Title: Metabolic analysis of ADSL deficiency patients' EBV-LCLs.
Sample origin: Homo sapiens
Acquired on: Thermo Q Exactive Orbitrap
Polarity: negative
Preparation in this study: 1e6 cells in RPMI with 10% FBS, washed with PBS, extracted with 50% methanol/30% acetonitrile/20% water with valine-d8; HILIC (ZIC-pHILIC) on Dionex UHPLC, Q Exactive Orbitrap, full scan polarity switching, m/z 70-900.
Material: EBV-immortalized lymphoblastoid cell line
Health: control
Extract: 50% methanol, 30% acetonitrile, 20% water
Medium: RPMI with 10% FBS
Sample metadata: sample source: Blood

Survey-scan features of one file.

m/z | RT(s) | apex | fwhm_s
123.902 | 5 | 1.5e5 | 5
84.009 | 8 | 8.0e5 | 20
102.056 | 11 | 5.7e5 | 13
86.000 | 12 | 1.7e5 | 37
219.186 | 12 | 1.3e5 | 32
144.975 | 14 | 5.0e5 | 14
142.051 | 15 | 1.2e5 | 9
154.943 | 15 | 7.9e4 | 27
89.025 | 17 | 6.1e5 | 27
80.917 | 19 | 2.3e5 | 13
125.900 | 19 | 1.1e5 | 17
105.936 | 20 | 3.6e5 | 71
142.051 | 21 | 9.7e4 | 13
103.999 | 22 | 5.1e5 | 17
98.025 | 24 | 3.6e5 | 24
219.144 | 24 | 6.5e4 | 10
73.030 | 25 | 4.4e5 | 23
125.900 | 25 | 1.0e5 | 6
156.943 | 28 | 7.9e4 | 41
143.071 | 29 | 2.0e5 | 19
103.999 | 33 | 5.4e5 | 13
107.934 | 33 | 2.2e5 | 65
142.051 | 33 | 1.0e5 | 6
73.030 | 34 | 4.4e5 | 9
76.970 | 34 | 2.2e5 | 22
125.900 | 38 | 9.5e4 | 14
142.051 | 43 | 1.0e5 | 13
98.025 | 44 | 3.6e5 | 11
84.009 | 45 | 8.2e5 | 16
89.025 | 47 | 6.1e5 | 14
102.056 | 47 | 4.8e5 | 9
78.919 | 47 | 2.1e5 | 9
103.999 | 48 | 5.0e5 | 22
144.975 | 48 | 4.5e5 | 9
80.917 | 49 | 2.7e5 | 6
222.765 | 49 | 8.4e4 | 62
102.056 | 50 | 5.2e5 | 9
95.980 | 52 | 3.2e5 | 46
78.919 | 52 | 2.0e5 | 5
167.852 | 52 | 1.5e5 | 70
125.900 | 53 | 1.1e5 | 27
194.869 | 53 | 8.0e4 | 62
76.970 | 55 | 2.2e5 | 24
219.186 | 55 | 1.1e5 | 20
142.051 | 58 | 1.0e5 | 18
156.943 | 58 | 7.0e4 | 15
169.850 | 59 | 2.2e5 | 74
89.025 | 61 | 6.2e5 | 11
232.925 | 61 | 2.0e5 | 69
174.955 | 62 | 1.2e5 | 69
105.990 | 63 | 1.1e5 | 8
103.999 | 64 | 5.0e5 | 15
219.186 | 64 | 1.0e5 | 11
110.000 | 66 | 1.1e5 | 74
171.848 | 66 | 7.7e4 | 67
196.867 | 66 | 7.5e4 | 66
212.835 | 66 | 6.1e4 | 10
89.025 | 67 | 5.7e5 | 6
78.919 | 67 | 2.3e5 | 19
156.943 | 68 | 6.6e4 | 9
93.019 | 69 | 7.1e4 | 14
243.088 | 71 | 6.5e4 | 11
134.895 | 72 | 1.8e5 | 11
823.549 | 72 | 1.5e5 | 9
801.567 | 72 | 9.3e4 | 7
386.183 | 72 | 7.2e4 | 8
123.902 | 73 | 5.6e5 | 13
814.563 | 73 | 3.7e5 | 10
273.127 | 73 | 2.6e5 | 10
797.535 | 73 | 2.3e5 | 11
819.520 | 73 | 2.2e5 | 10
821.534 | 73 | 2.1e5 | 9
771.519 | 73 | 1.7e5 | 7
795.520 | 73 | 1.7e5 | 7
847.547 | 73 | 8.4e4 | 9
873.552 | 73 | 8.0e4 | 6
843.520 | 73 | 7.6e4 | 5
825.567 | 73 | 7.2e4 | 5
547.267 | 73 | 6.8e4 | 7
489.278 | 74 | 7.6e5 | 9
786.531 | 74 | 7.6e5 | 10
760.515 | 74 | 6.5e5 | 10
812.547 | 74 | 6.4e5 | 9
473.283 | 74 | 6.4e5 | 9
861.552 | 74 | 4.7e5 | 10
810.530 | 74 | 3.6e5 | 9
465.305 | 74 | 3.0e5 | 7
745.505 | 74 | 2.7e5 | 9
125.900 | 74 | 2.5e5 | 9
859.534 | 74 | 2.3e5 | 9
857.521 | 74 | 2.2e5 | 10
719.488 | 74 | 1.4e5 | 7
349.242 | 74 | 1.3e5 | 10
832.515 | 74 | 1.2e5 | 10
96.959 | 74 | 1.0e5 | 10
417.769 | 74 | 9.3e4 | 7
808.515 | 74 | 8.6e4 | 9
533.252 | 74 | 8.2e4 | 6
557.337 | 74 | 8.1e4 | 10
850.565 | 74 | 7.4e4 | 11
98.397 | 74 | 6.1e4 | 6
573.332 | 74 | 6.0e4 | 5
773.535 | 76 | 8.3e5 | 11
425.259 | 76 | 5.4e5 | 9
421.227 | 76 | 4.3e5 | 9
469.285 | 76 | 2.7e5 | 10
265.161 | 76 | 2.2e5 | 12
799.551 | 76 | 2.0e5 | 10
833.520 | 76 | 1.5e5 | 7
513.310 | 76 | 1.5e5 | 12
535.284 | 76 | 1.2e5 | 5
664.067 | 76 | 1.1e5 | 5
505.220 | 76 | 1.1e5 | 7
881.521 | 76 | 9.7e4 | 6
871.541 | 76 | 9.4e4 | 7
365.237 | 76 | 9.2e4 | 9
397.227 | 77 | 8.3e5 | 10
387.185 | 77 | 2.6e5 | 10
305.216 | 77 | 2.6e5 | 10
485.280 | 77 | 1.9e5 | 11
79.956 | 77 | 1.7e5 | 7
740.525 | 77 | 1.7e5 | 17
393.769 | 77 | 1.7e5 | 10
373.170 | 77 | 1.4e5 | 12
401.201 | 77 | 1.4e5 | 10
319.232 | 77 | 1.3e5 | 7
854.592 | 77 | 1.3e5 | 19
726.545 | 77 | 1.2e5 | 15
355.322 | 77 | 1.2e5 | 7
826.563 | 77 | 1.2e5 | 14
383.354 | 77 | 9.7e4 | 9
529.306 | 77 | 9.1e4 | 9
95.951 | 77 | 8.2e4 | 5
671.466 | 77 | 6.9e4 | 10
79.955 | 77 | 6.7e4 | 6
764.523 | 78 | 5.8e5 | 15
772.530 | 78 | 5.5e5 | 17
291.200 | 78 | 4.2e5 | 9
441.253 | 78 | 3.8e5 | 10
762.509 | 78 | 3.2e5 | 15
96.959 | 78 | 2.5e5 | 7
327.233 | 78 | 2.2e5 | 11
327.149 | 78 | 2.2e5 | 11
738.508 | 78 | 2.0e5 | 19
673.482 | 78 | 2.0e5 | 21
830.593 | 78 | 1.5e5 | 23
388.253 | 78 | 1.3e5 | 11
326.234 | 78 | 1.3e5 | 10
802.564 | 78 | 1.2e5 | 20
730.541 | 78 | 1.1e5 | 10
645.451 | 78 | 7.9e4 | 21
750.547 | 79 | 7.8e5 | 20
744.556 | 79 | 7.1e5 | 25
844.573 | 79 | 6.6e5 | 19
716.525 | 79 | 6.1e5 | 21
870.588 | 79 | 5.6e5 | 20
868.573 | 79 | 4.9e5 | 17
872.604 | 79 | 4.3e5 | 23
768.557 | 79 | 3.8e5 | 17
321.221 | 79 | 3.2e5 | 11
269.249 | 79 | 3.2e5 | 12
866.557 | 79 | 3.0e5 | 16
834.587 | 79 | 2.9e5 | 23
896.604 | 79 | 2.9e5 | 14
777.564 | 79 | 2.5e5 | 15
778.568 | 79 | 2.0e5 | 16
714.509 | 79 | 2.0e5 | 16
534.490 | 79 | 1.9e5 | 11
307.265 | 79 | 1.5e5 | 7
780.542 | 79 | 1.4e5 | 20
329.249 | 79 | 1.4e5 | 16
699.498 | 79 | 1.3e5 | 23
762.546 | 79 | 9.8e4 | 26
241.218 | 81 | 5.4e5 | 12
536.506 | 81 | 4.9e5 | 12
842.557 | 81 | 4.5e5 | 15
253.218 | 81 | 3.8e5 | 12
297.244 | 81 | 3.0e5 | 12
894.589 | 81 | 2.8e5 | 17
313.079 | 81 | 2.5e5 | 14
804.578 | 81 | 2.4e5 | 23
892.573 | 81 | 2.1e5 | 14
281.143 | 81 | 2.1e5 | 11
700.530 | 81 | 1.9e5 | 24
311.100 | 81 | 1.8e5 | 11
279.128 | 81 | 1.8e5 | 10
333.208 | 81 | 1.6e5 | 15
816.541 | 81 | 1.5e5 | 20
309.280 | 81 | 1.5e5 | 14
860.605 | 81 | 1.3e5 | 18
207.139 | 81 | 1.3e5 | 12
852.578 | 81 | 1.2e5 | 15
801.576 | 81 | 9.5e4 | 16
804.541 | 81 | 8.2e4 | 15
359.208 | 81 | 7.4e4 | 12
251.096 | 82 | 7.1e5 | 7
640.401 | 82 | 5.4e5 | 10
209.085 | 82 | 4.9e5 | 7
277.181 | 82 | 4.6e5 | 9
271.228 | 82 | 3.7e5 | 11
